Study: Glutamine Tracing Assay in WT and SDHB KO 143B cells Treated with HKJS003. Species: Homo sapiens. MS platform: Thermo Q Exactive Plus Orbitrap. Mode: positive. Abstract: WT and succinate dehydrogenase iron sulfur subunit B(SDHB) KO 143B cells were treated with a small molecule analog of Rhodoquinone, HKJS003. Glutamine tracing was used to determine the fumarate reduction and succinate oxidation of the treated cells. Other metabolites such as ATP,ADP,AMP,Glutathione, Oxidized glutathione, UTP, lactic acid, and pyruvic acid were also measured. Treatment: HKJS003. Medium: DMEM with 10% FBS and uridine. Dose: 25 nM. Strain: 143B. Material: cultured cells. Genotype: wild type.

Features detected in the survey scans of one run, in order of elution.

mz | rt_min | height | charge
172.146 | 12.84 | 5.2e4 | -
182.118 | 12.84 | 5.0e4 | -
178.036 | 12.84 | 4.7e4 | -
123.092 | 12.84 | 4.4e4 | -
222.921 | 12.84 | 3.6e4 | -
168.113 | 12.84 | 3.5e4 | -
223.118 | 12.84 | 3.5e4 | -
137.062 | 12.87 | 1.4e5 | -
124.059 | 12.87 | 5.9e4 | -
135.117 | 12.87 | 5.3e4 | -
304.176 | 12.87 | 4.0e4 | -
170.154 | 12.87 | 3.8e4 | -
181.015 | 12.87 | 3.7e4 | -
130.098 | 12.89 | 2.1e5 | -
137.123 | 12.89 | 7.4e4 | -
377.229 | 12.89 | 4.8e4 | -
240.144 | 12.89 | 4.1e4 | -
295.078 | 12.89 | 4.1e4 | -
238.115 | 12.91 | 1.2e5 | -
208.133 | 12.91 | 5.3e4 | -
160.097 | 12.91 | 4.3e4 | -
182.154 | 12.91 | 3.6e4 | -
139.112 | 12.91 | 3.4e4 | -
127.112 | 12.91 | 2.8e4 | -
176.117 | 12.94 | 3.5e5 | 1
158.093 | 12.94 | 2.6e5 | -
386.207 | 12.94 | 5.0e4 | -
714.557 | 12.94 | 3.7e4 | -
219.083 | 12.96 | 2.4e5 | -
237.081 | 12.96 | 7.9e4 | -
317.060 | 12.96 | 7.6e4 | -
196.126 | 12.96 | 5.1e4 | -
180.904 | 12.96 | 4.5e4 | -
259.190 | 12.96 | 4.3e4 | -
130.050 | 12.96 | 3.0e4 | -
219.109 | 12.99 | 3.2e5 | -
175.127 | 12.99 | 1.5e5 | -
175.130 | 12.99 | 5.8e4 | -
205.004 | 12.99 | 3.7e4 | -
139.126 | 12.99 | 3.5e4 | -
